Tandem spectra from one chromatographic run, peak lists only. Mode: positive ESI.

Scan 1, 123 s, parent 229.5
Product m/z	relative abundance
200.2	14
201.1	100
202.9	23
209.1	91
210.0	53
211.0	30
212.2	30
213.2	84
215.7	37
217.0	53

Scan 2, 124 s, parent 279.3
Product m/z	relative abundance
201.0	12
219.0	100
221.0	12
231.0	47
233.1	12
234.0	11
258.2	16
259.1	27
261.1	17
262.1	15

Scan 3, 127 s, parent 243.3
Product m/z	relative abundance
200.1	14
201.0	2
205.0	6
214.1	9
215.0	3
216.0	100
223.0	6
225.1	11
226.0	5
229.8	5

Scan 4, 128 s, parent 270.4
Product m/z	relative abundance
209.1	19
224.2	100
225.1	23
228.0	16
233.1	14
237.0	79
238.2	18
250.0	13
251.1	45
253.0	28

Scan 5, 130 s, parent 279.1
Product m/z	relative abundance
219.0	100
221.2	42
230.0	26
233.1	19
249.1	42
258.0	23
259.0	57
260.0	22
261.0	40
263.0	24

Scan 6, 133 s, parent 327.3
Product m/z	relative abundance
237.1	22
254.1	37
281.2	13
282.0	16
285.0	100
286.1	13
293.1	23
298.1	18
308.1	13
310.1	58

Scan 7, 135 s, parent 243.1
Product m/z	relative abundance
205.1	22
210.0	9
214.1	25
215.0	4
216.0	15
218.1	10
223.1	16
224.0	100
225.0	39
226.1	22

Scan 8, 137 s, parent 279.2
Product m/z	relative abundance
201.1	24
203.1	13
219.1	100
220.0	10
221.1	14
230.0	17
236.9	15
251.1	52
259.2	23
261.1	29

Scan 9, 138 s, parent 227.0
Product m/z	relative abundance
200.2	100
200.9	18
203.7	2
206.0	21
207.0	52
208.2	24
209.1	46
210.2	10
211.0	21
212.9	4

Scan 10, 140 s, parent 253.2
Product m/z	relative abundance
207.0	28
208.3	22
209.0	31
215.0	20
221.1	34
223.2	32
224.0	29
233.1	100
234.1	39
235.1	59

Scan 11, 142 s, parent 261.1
Product m/z	relative abundance
205.1	3
216.1	14
217.1	3
232.2	2
233.2	56
234.1	3
240.1	1
242.1	100
243.1	5
244.1	11

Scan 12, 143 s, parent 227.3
Product m/z	relative abundance
200.1	100
206.2	53
207.0	23
208.0	40
208.3	7
209.0	29
211.1	3
211.9	12
216.8	3
227.1	9

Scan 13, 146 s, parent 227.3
Product m/z	relative abundance
200.1	43
207.0	100
208.0	16
208.4	7
209.1	92
210.0	54
211.0	7
211.8	11
214.9	7
216.9	28

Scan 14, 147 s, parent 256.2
Product m/z	relative abundance
206.1	6
210.1	6
213.0	5
227.1	5
235.1	7
236.0	11
238.0	100
239.0	23
240.0	5
241.1	8

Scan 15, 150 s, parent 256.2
Product m/z	relative abundance
206.0	21
209.1	46
210.0	21
211.1	39
213.0	53
227.1	30
236.0	69
237.1	83
238.0	100
239.0	68

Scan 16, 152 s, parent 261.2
Product m/z	relative abundance
204.1	4
205.0	4
212.9	8
216.1	40
230.0	4
231.0	5
233.1	100
241.0	9
242.1	14
243.2	30

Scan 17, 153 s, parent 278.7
Product m/z	relative abundance
201.0	18
203.2	9
213.3	8
215.2	8
219.0	100
221.1	16
232.0	7
258.1	10
259.1	44
261.2	8

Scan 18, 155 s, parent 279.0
Product m/z	relative abundance
201.0	13
217.1	7
219.0	100
221.1	18
230.0	10
232.0	8
241.0	7
258.0	10
259.1	16
261.1	10

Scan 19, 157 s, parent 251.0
Product m/z	relative abundance
203.0	17
205.0	12
206.0	12
207.0	8
213.1	16
215.2	22
231.1	100
232.1	46
233.1	37
235.0	12

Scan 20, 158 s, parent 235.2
Product m/z	relative abundance
206.1	89
207.0	33
215.1	100
216.1	71
217.1	93
217.9	48
219.8	26
224.9	32
231.1	22
235.0	21

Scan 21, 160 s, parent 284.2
Product m/z	relative abundance
201.0	24
239.0	40
240.7	24
254.9	27
261.9	40
263.1	79
265.1	26
266.0	100
267.0	90
267.9	18

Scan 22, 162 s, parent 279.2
Product m/z	relative abundance
200.9	8
219.0	100
221.0	12
236.2	6
250.5	5
258.1	11
259.1	10
261.1	7
263.8	6
264.9	8

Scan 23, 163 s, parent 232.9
Product m/z	relative abundance
200.0	4
201.0	9
203.0	66
204.0	100
205.1	12
213.1	35
214.1	62
215.1	95
216.0	33
217.9	52

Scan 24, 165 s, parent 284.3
Product m/z	relative abundance
201.0	35
205.1	10
239.1	17
247.2	28
249.0	8
251.2	6
265.1	16
266.1	22
267.1	100
267.9	19

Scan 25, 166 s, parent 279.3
Product m/z	relative abundance
201.0	33
219.0	100
221.0	15
231.2	12
235.1	15
241.1	20
252.0	59
259.1	30
260.0	15
261.1	35

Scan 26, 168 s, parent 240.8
Product m/z	relative abundance
203.2	33
205.1	16
207.1	17
209.0	17
211.0	85
221.1	93
222.1	29
223.1	100
224.0	73
227.0	20

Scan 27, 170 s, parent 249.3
Product m/z	relative abundance
203.0	14
204.0	9
205.8	7
213.0	13
216.9	7
219.1	8
220.9	8
229.1	44
231.1	100
232.1	21

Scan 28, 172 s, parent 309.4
Product m/z	relative abundance
210.1	26
221.1	78
250.9	15
271.2	28
280.0	100
289.2	39
289.9	67
291.2	70
293.1	23
309.1	26

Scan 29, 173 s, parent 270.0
Product m/z	relative abundance
211.0	7
226.1	30
233.2	7
236.1	7
237.1	100
238.1	10
250.2	10
251.1	23
252.0	6
253.1	10

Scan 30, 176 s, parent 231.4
Product m/z	relative abundance
201.0	100
202.0	32
204.0	36
211.2	83
212.1	80
213.0	64
214.1	70
214.9	80
217.8	21
231.1	46

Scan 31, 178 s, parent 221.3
Product m/z	relative abundance
201.0	100
202.0	56
203.2	53
204.1	11
206.0	2
209.0	4
210.7	16

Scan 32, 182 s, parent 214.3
Product m/z	relative abundance
202.4	100

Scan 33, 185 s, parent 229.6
Product m/z	relative abundance
201.3	100
202.1	21
209.1	65
210.0	96
211.0	78
212.0	65
213.0	39
217.8	9
218.5	12
229.7	40

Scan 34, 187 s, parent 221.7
Product m/z	relative abundance
200.9	6
202.0	2
203.0	100
204.0	39
205.1	22
206.9	3
208.9	3
210.0	2
210.9	10

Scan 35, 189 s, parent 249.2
Product m/z	relative abundance
201.1	8
203.2	19
205.0	8
213.0	13
214.9	8
220.1	8
220.9	37
229.1	22
231.1	100
232.1	12

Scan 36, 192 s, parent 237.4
Product m/z	relative abundance
201.2	7
202.1	9
207.1	7
207.9	5
209.1	100
210.0	14
217.1	23
218.2	10
219.1	65
220.1	4

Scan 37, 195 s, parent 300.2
Product m/z	relative abundance
257.0	27
263.1	12
271.1	62
272.1	15
280.0	20
281.1	21
282.1	19
283.1	100
284.0	19
285.0	29

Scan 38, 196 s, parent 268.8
Product m/z	relative abundance
209.1	28
211.0	6
221.1	14
237.1	100
239.2	9
249.0	16
250.0	11
251.2	26
252.1	7
258.2	9

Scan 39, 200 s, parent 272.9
Product m/z	relative abundance
208.1	38
214.9	68
227.2	64
239.9	40
243.2	30
243.9	34
245.1	37
253.1	100
255.1	81
256.1	58

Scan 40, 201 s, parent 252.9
Product m/z	relative abundance
205.1	100
215.1	42
217.1	24
221.0	31
224.1	31
232.1	22
233.1	79
233.9	21
235.0	51
236.1	20

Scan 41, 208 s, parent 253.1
Product m/z	relative abundance
205.0	17
207.0	16
208.1	13
209.1	13
217.2	29
221.1	35
225.1	17
233.2	48
235.1	100
236.0	22

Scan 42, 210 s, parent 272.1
Product m/z	relative abundance
207.7	24
229.1	44
237.1	35
238.0	56
239.0	24
243.0	50
252.1	31
253.2	63
255.0	100
258.9	27

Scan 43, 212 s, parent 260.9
Product m/z	relative abundance
215.1	20
225.0	30
233.0	36
240.0	33
241.1	100
242.0	42
243.1	62
244.0	42
259.2	20
260.9	23

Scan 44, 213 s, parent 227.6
Product m/z	relative abundance
200.0	7
201.0	5
203.0	33
206.9	17
208.1	100
209.1	80
210.0	17
210.9	52
213.1	5
214.9	8

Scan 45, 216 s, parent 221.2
Product m/z	relative abundance
201.1	26
202.1	16
203.0	100
204.0	30
205.0	27
208.0	2
209.0	12
210.9	3
221.0	5

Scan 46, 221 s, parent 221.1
Product m/z	relative abundance
201.0	33
202.0	3
203.1	100
204.0	19
204.5	2
204.9	2
205.5	4
208.1	2
208.9	5
221.0	2

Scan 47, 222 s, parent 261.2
Product m/z	relative abundance
203.1	29
216.1	22
217.1	19
223.4	19
231.0	32
233.1	32
240.2	29
241.2	83
242.0	41
243.0	100

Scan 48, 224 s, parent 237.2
Product m/z	relative abundance
200.0	4
201.1	7
207.0	5
209.1	100
210.0	13
217.1	10
218.0	5
219.0	20
222.9	5
234.9	5

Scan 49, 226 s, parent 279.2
Product m/z	relative abundance
200.9	30
218.0	11
219.0	100
221.0	8
231.1	14
235.1	12
250.1	10
259.2	47
261.0	23
262.1	21

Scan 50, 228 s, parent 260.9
Product m/z	relative abundance
201.2	26
203.2	34
212.9	42
214.1	52
214.9	38
240.9	100
242.0	70
242.9	23
248.9	35
258.9	28

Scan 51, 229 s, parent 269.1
Product m/z	relative abundance
209.1	30
211.2	10
212.1	9
231.1	8
237.1	100
238.1	6
249.1	15
250.1	7
251.1	48
252.1	9

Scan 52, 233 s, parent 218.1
Product m/z	relative abundance
200.1	100
201.0	34
218.0	71

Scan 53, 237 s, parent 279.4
Product m/z	relative abundance
201.0	24
219.0	100
220.0	13
221.0	45
234.2	16
235.1	7
259.1	34
261.1	24
262.1	7
265.0	6

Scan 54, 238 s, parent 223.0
Product m/z	relative abundance
201.9	6
203.1	100
204.1	19
205.0	56
205.3	4
206.2	2
208.0	1
210.8	3
212.6	1

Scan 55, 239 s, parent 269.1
Product m/z	relative abundance
209.1	14
221.2	10
231.0	6
235.2	9
237.1	71
237.9	12
249.1	100
250.0	23
251.2	32
267.0	23

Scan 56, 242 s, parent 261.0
Product m/z	relative abundance
205.2	15
217.1	15
225.0	20
230.8	10
241.1	100
241.9	15
242.9	55
244.0	43
247.8	9
261.1	20

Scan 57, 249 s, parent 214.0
Product m/z	relative abundance
200.0	82
200.8	100
203.9	93
211.8	66

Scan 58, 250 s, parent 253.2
Product m/z	relative abundance
207.1	34
215.1	22
217.0	15
218.9	32
221.1	32
223.0	21
233.1	100
234.0	20
235.1	74
237.1	11

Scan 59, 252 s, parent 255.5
Product m/z	relative abundance
207.1	9
208.9	19
210.1	21
221.1	10
228.0	22
229.1	17
235.1	78
237.1	100
238.0	12
242.0	15

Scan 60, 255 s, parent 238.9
Product m/z	relative abundance
201.0	4
203.1	3
209.1	100
210.1	14
211.1	8
219.0	11
220.0	4
221.1	20
222.0	2
225.0	5

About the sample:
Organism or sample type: Glutamicibacter arilaitensis
Acquired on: impact
Medium: 10% liquid cheese curd medium
Treatment: untreated (no desferrioxamine)
Strain: JB182
Setting: large scale culture
Data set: fractionated extractions JB182 qTOF Fractions D E F
MassIVE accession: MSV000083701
